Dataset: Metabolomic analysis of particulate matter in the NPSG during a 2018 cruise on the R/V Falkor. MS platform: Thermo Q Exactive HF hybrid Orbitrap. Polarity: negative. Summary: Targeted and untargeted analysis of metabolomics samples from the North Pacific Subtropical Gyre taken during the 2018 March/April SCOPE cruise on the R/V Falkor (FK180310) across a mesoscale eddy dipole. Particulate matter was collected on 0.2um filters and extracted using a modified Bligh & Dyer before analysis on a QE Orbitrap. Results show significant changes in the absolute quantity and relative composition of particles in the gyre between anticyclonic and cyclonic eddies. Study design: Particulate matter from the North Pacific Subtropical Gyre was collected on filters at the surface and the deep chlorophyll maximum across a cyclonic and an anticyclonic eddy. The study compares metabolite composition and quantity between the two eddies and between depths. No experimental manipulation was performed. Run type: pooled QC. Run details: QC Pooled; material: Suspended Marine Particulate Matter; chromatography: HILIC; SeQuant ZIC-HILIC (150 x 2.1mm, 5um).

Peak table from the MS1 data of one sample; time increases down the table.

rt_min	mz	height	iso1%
4.14	61.002	5.9e5	-
4.14	205.108	1.2e5	-
4.16	227.456	2.2e5	-
4.16	138.019	1.3e5	-
4.16	143.034	9.4e4	-
4.17	247.083	1.4e5	-
4.19	215.165	1.5e5	-
4.19	124.998	1.5e5	-
4.20	103.039	1.7e5	-
4.20	151.039	1.4e5	-
4.20	77.968	1.3e5	-
4.20	260.123	9.9e4	-
4.22	60.870	5.4e5	-
4.22	60.979	1.8e5	-
4.22	562.875	1.2e5	-
4.23	65.013	6.0e5	-
4.23	92.024	5.1e5	-
4.23	99.019	2.1e5	-
4.23	95.024	1.8e5	-
4.23	217.072	1.5e5	-
4.25	61.036	2.4e5	-
4.25	61.027	2.0e5	-
4.25	257.939	1.1e5	-
4.27	329.161	1.4e5	-
4.27	127.075	1.0e5	-
4.28	166.054	6.2e5	-
4.28	110.035	2.3e5	-
4.28	61.036	2.2e5	-
4.28	124.051	2.0e5	-
4.28	61.009	1.8e5	-
4.28	96.008	1.3e5	-
4.28	166.050	1.3e5	-
4.28	105.935	9.3e4	-
4.30	215.092	6.3e5	-
4.30	105.959	5.7e5	-
4.30	268.925	5.5e5	-
4.30	243.124	4.9e5	-
4.30	217.108	4.8e5	-
4.30	249.970	4.6e5	-
4.30	172.957	3.7e5	-
4.30	97.065	3.6e5	-
4.30	271.119	3.4e5	-
4.30	560.876	3.0e5	-
4.30	154.947	2.8e5	-
4.30	125.035	1.5e5	-
4.30	96.056	1.4e5	-
4.30	203.056	1.2e5	-
4.30	255.088	1.0e5	-
4.30	150.055	9.4e4	-
4.30	357.193	8.9e4	-
4.31	135.970	5.6e5	-
4.31	363.167	1.6e5	-
4.31	235.082	1.3e5	-
4.31	261.135	1.0e5	-
4.31	319.140	9.8e4	-
4.33	168.004	1.8e5	-
4.33	278.133	1.6e5	-
4.33	165.019	1.3e5	-
4.33	225.113	1.2e5	-
4.33	389.183	1.1e5	-
4.34	114.935	6.7e5	-
4.34	61.018	3.3e5	-
4.34	227.092	1.8e5	-
4.34	277.166	1.5e5	-
4.34	285.135	1.3e5	-
4.34	239.140	1.1e5	-
4.34	349.188	1.0e5	-
4.36	164.071	1.8e5	-
4.37	263.114	1.7e5	-
4.37	301.166	1.4e5	-
4.37	137.940	1.1e5	-
4.37	96.987	1.1e5	-
4.39	255.124	1.3e5	-
4.40	331.140	1.5e5	-
4.40	283.119	1.1e5	-
4.40	375.167	1.1e5	-
4.40	117.928	1.1e5	-
4.42	60.870	6.7e5	-
4.42	107.024	1.9e5	-
4.42	78.918	1.7e5	-
4.42	371.172	9.6e4	-
4.44	61.009	1.8e5	-
4.44	191.092	1.1e5	-
4.45	299.114	1.4e5	-
4.45	146.072	1.2e5	-
4.47	166.050	9.6e4	-
4.48	134.035	3.1e5	-
4.48	121.051	2.9e5	-
4.48	162.067	2.0e5	-
4.48	125.060	1.3e5	-
4.48	357.193	9.1e4	-
4.50	120.056	4.3e5	-
4.50	105.045	3.9e5	-
4.50	92.024	3.7e5	-
4.50	118.040	3.1e5	-
4.50	171.067	2.6e5	-
4.50	111.055	1.7e5	-
4.50	186.078	1.5e5	-
4.50	147.066	1.2e5	-
4.50	359.172	9.7e4	-
4.51	60.974	2.1e5	-
4.51	61.010	1.9e5	-
4.51	83.049	1.6e5	-
4.51	261.135	1.0e5	-
4.51	205.160	1.0e5	-
4.51	287.151	1.0e5	-
4.53	243.088	1.4e5	-
4.54	60.870	5.7e5	-
4.54	60.016	2.3e5	-
4.54	172.007	1.8e5	-
4.54	261.098	1.2e5	-
4.54	268.925	1.1e5	-
4.56	185.118	1.4e5	-
4.56	124.001	1.4e5	-
4.56	365.182	1.0e5	-
4.57	227.202	1.5e5	-
4.57	311.169	1.3e5	-
4.59	74.024	1.3e5	-
4.59	153.091	1.3e5	-
4.59	134.960	1.1e5	-
4.59	418.867	1.0e5	-
4.59	231.124	9.5e4	-
4.60	61.027	2.0e5	-
4.60	127.075	1.4e5	-
4.62	247.119	1.5e5	-
4.62	151.039	1.2e5	-
4.63	227.453	2.2e5	-
4.63	299.114	9.8e4	-
4.63	403.198	8.9e4	-
4.66	141.965	1.4e5	-
4.66	121.065	9.1e4	-
4.68	65.013	5.0e5	-
4.68	92.024	4.9e5	-
4.68	65.997	3.7e5	-
4.68	66.009	2.0e5	-
4.68	111.019	1.8e5	-
4.68	158.008	1.4e5	-
4.68	122.035	1.3e5	-
4.68	72.992	9.0e4	-
4.70	63.991	1.5e5	-
4.71	217.836	1.1e5	-
4.73	61.027	2.6e5	-
4.73	96.969	9.0e4	-
4.74	363.167	1.3e5	-
4.76	134.960	1.0e5	-
4.76	132.983	9.6e4	-
4.77	188.905	1.2e5	-
4.79	215.838	2.4e5	-
4.79	100.039	1.6e5	-
4.79	61.998	1.6e5	-
4.79	215.165	1.3e5	-
4.80	111.044	1.7e5	-
4.80	319.140	1.0e5	-
4.80	199.061	1.0e5	-
4.82	60.870	5.6e5	-
4.82	287.114	1.9e5	-
4.83	114.019	2.3e5	-
4.83	153.091	1.0e5	-
4.83	140.977	9.9e4	-
4.85	92.024	3.2e5	-
4.85	131.035	2.9e5	-
4.85	138.066	1.8e5	-
4.85	135.030	1.6e5	-
4.85	249.098	1.3e5	-
4.87	60.957	3.0e5	-
4.87	299.151	1.2e5	-
4.87	261.099	1.0e5	-
4.88	169.086	1.4e5	-
4.88	124.001	1.2e5	-
4.88	189.113	1.1e5	-
4.90	78.918	1.3e5	-
4.90	261.135	1.2e5	-
4.90	142.962	1.1e5	-
4.90	96.008	1.1e5	-
4.91	107.024	2.0e5	-
4.91	124.998	1.0e5	-
4.91	125.060	9.8e4	-
4.93	68.013	3.1e5	-
4.93	227.451	1.8e5	-
4.93	186.078	1.6e5	-
4.93	194.906	1.5e5	-
4.93	125.035	1.4e5	-
4.94	165.019	1.3e5	-
4.96	60.967	6.5e5	-
4.96	61.017	5.8e5	-
4.96	74.024	1.2e5	-
4.97	61.006	1.8e5	-
4.97	60.016	1.5e5	-
4.97	122.035	1.3e5	-
4.97	349.187	1.3e5	-
4.97	141.965	1.2e5	-
4.97	418.867	1.1e5	-
4.99	378.874	1.4e5	-
4.99	122.060	9.6e4	-
5.02	373.187	1.4e5	-
5.03	227.456	2.1e5	-
5.03	150.055	1.1e5	-
5.03	166.050	1.1e5	-
5.03	123.044	9.2e4	-
5.03	183.066	8.8e4	-
5.06	130.040	3.1e5	-
5.06	60.974	1.8e5	-
5.06	122.035	1.2e5	-
5.08	60.870	6.5e5	-
5.08	61.114	6.5e5	-
5.08	287.114	1.1e5	-
5.09	145.983	1.4e5	-
5.09	299.114	1.2e5	-
5.09	127.076	1.1e5	-
5.09	290.133	1.0e5	-
5.12	227.202	1.6e5	-
5.12	215.165	1.5e5	-
5.14	61.027	2.9e5	-
5.14	130.086	2.3e5	-
5.14	61.009	1.7e5	-
5.14	285.135	1.6e5	-
5.14	103.039	1.0e5	-
5.14	199.061	1.0e5	-
5.15	154.947	1.2e5	-
5.15	203.056	1.1e5	-
5.15	124.001	9.9e4	-
5.15	301.166	9.9e4	-
5.17	80.964	5.3e5	-
5.17	225.113	1.6e5	-
5.17	293.125	1.2e5	-
5.17	96.987	1.0e5	-
5.18	105.045	3.1e5	-
5.18	95.024	1.2e5	-
5.18	172.062	9.9e4	-
5.20	186.078	1.7e5	-
5.20	61.010	1.7e5	-
5.20	139.076	1.2e5	-
5.20	389.182	1.1e5	-
5.20	321.156	9.5e4	-
5.20	146.072	9.2e4	-
5.21	119.034	1.7e5	-
5.21	418.866	1.5e5	-
5.21	189.113	1.5e5	-
5.21	205.160	1.1e5	-
5.21	183.102	1.0e5	-
5.21	166.050	1.0e5	-
5.23	60.967	4.9e5	-
5.26	87.008	6.0e5	-
5.26	165.019	1.6e5	-
5.26	359.172	1.1e5	-
5.26	125.899	1.1e5	-
5.26	167.071	9.9e4	-
5.27	231.124	1.4e5	-
5.29	61.017	4.8e5	-
5.29	60.976	1.2e5	-
5.29	96.056	1.2e5	-
5.29	122.035	1.2e5	-
5.29	100.039	1.2e5	-
5.29	125.035	1.1e5	-
5.29	287.151	1.1e5	-
5.29	96.008	1.1e5	-
5.29	93.008	1.1e5	-
5.30	471.944	1.8e5	-
5.30	74.024	1.4e5	-
5.30	247.082	1.1e5	-
5.32	249.098	1.1e5	-
5.32	96.969	1.0e5	-
5.33	227.451	1.8e5	-
5.33	153.091	9.6e4	-
5.35	60.967	5.9e5	-
5.35	301.166	1.5e5	-
5.35	137.940	1.3e5	-
5.35	283.119	1.2e5	-
5.36	61.017	7.0e5	-
5.36	60.870	6.2e5	-
5.36	135.944	2.9e5	-
5.36	61.036	1.9e5	-
5.38	61.027	2.3e5	-
5.38	150.055	1.3e5	-
5.39	166.050	1.3e5	-
5.39	216.096	1.1e5	-
5.41	260.123	1.5e5	-
5.41	239.140	1.4e5	-
5.41	78.966	9.3e4	-
5.42	60.957	2.6e5	-
5.42	255.088	1.1e5	-
5.42	449.240	9.1e4	-
5.44	61.003	3.2e5	-
5.44	336.328	1.4e5	-
5.44	562.875	1.3e5	-
5.44	61.005	1.3e5	-
5.46	319.140	1.1e5	-
5.46	389.219	1.0e5	-
5.47	317.161	4.3e5	-
5.47	86.024	4.2e5	-
5.47	163.062	2.8e5	-
5.47	111.055	2.4e5	-
5.47	124.051	1.8e5	-
5.47	95.024	1.5e5	-
5.47	137.035	1.4e5	-
5.49	126.904	3.9e5	-
5.49	129.018	3.4e5	-
5.49	184.968	1.1e5	-
5.49	158.008	1.1e5	-
5.49	325.185	9.9e4	-
5.49	199.061	9.9e4	-
5.50	311.169	1.3e5	-
5.50	78.918	1.3e5	-
5.50	293.125	1.2e5	-
5.50	205.160	1.0e5	-
5.52	61.027	2.6e5	-
5.52	287.151	1.1e5	-
5.52	93.008	1.1e5	-
5.53	257.939	1.9e5	-
5.53	125.035	1.4e5	-
5.53	313.130	1.1e5	-
5.53	125.060	1.1e5	-
5.55	60.870	5.3e5	-
5.55	130.040	3.9e5	-
5.55	329.161	1.4e5	-
5.55	144.056	1.3e5	-
5.55	141.966	1.0e5	-
5.56	261.098	1.5e5	-
5.56	134.072	9.4e4	-
5.57	61.998	1.6e5	-
5.57	290.133	1.5e5	-
5.57	247.083	1.2e5	-
5.57	283.119	1.1e5	-
5.59	185.118	1.2e5	-
5.60	155.071	2.3e5	-
5.60	125.899	1.0e5	-
5.62	60.870	5.8e5	-
5.62	303.145	2.1e5	-
5.62	131.083	1.7e5	-
5.62	363.167	1.5e5	-
5.63	245.140	1.8e5	-
5.63	61.009	1.8e5	-
5.63	122.060	1.2e5	-
5.63	189.113	1.1e5	-
5.65	177.076	4.9e5	-
5.65	291.145	3.7e5	-
5.65	60.974	1.7e5	-
5.65	393.214	1.3e5	-
5.66	333.156	4.1e5	-
5.66	261.135	1.7e5	-
5.66	319.140	1.3e5	-
5.68	60.967	6.1e5	-
5.68	335.172	3.4e5	-
5.68	116.071	3.3e5	-
5.68	235.082	1.7e5	-
5.68	243.088	1.6e5	-
5.68	255.124	1.3e5	-
5.70	61.017	5.2e5	-
5.70	235.119	3.8e5	-
5.70	347.172	3.0e5	-
5.70	219.124	2.8e5	-
5.70	345.156	1.5e5	-
5.70	142.962	1.1e5	-
5.70	365.182	1.0e5	-
5.70	72.992	9.9e4	-
5.70	361.151	9.4e4	-
5.71	245.103	3.7e5	-
5.71	178.072	3.3e5	-
5.71	349.188	1.5e5	-
5.71	244.127	1.0e5	-
5.71	305.161	1.0e5	-
5.71	113.023	9.9e4	-
5.72	61.009	1.9e5	-
5.72	305.125	1.9e5	-
5.72	405.214	1.6e5	-
5.72	449.240	1.2e5	-
5.72	121.065	1.1e5	-
5.72	325.185	9.0e4	-
5.74	92.024	6.9e5	-
5.74	82.029	6.5e5	-
5.74	82.040	6.2e5	-
5.74	60.870	5.4e5	-
5.74	120.056	5.4e5	-
5.74	68.013	5.3e5	-
5.74	131.035	5.2e5	-
5.74	136.051	4.9e5	-
5.74	65.997	4.8e5	-
5.74	130.040	4.8e5	-
5.74	134.035	4.6e5	-
5.74	123.055	4.5e5	-
5.74	157.051	4.4e5	-
5.74	186.078	4.4e5	-
5.74	110.035	4.4e5	-
5.74	133.051	4.3e5	-
5.74	163.062	4.3e5	-
5.74	171.067	4.3e5	-
5.74	147.067	4.1e5	-
5.74	111.055	4.1e5	-
5.74	150.067	3.9e5	-
5.74	122.035	3.8e5	-
5.74	148.051	3.8e5	-
5.74	121.051	3.5e5	-
5.74	107.024	3.1e5	-
5.74	138.066	2.8e5	-
5.74	61.027	2.7e5	-
5.74	95.024	2.7e5	-
5.74	124.051	2.6e5	-
5.74	162.067	2.1e5	-
5.74	93.008	2.1e5	-
5.74	96.056	2.0e5	-
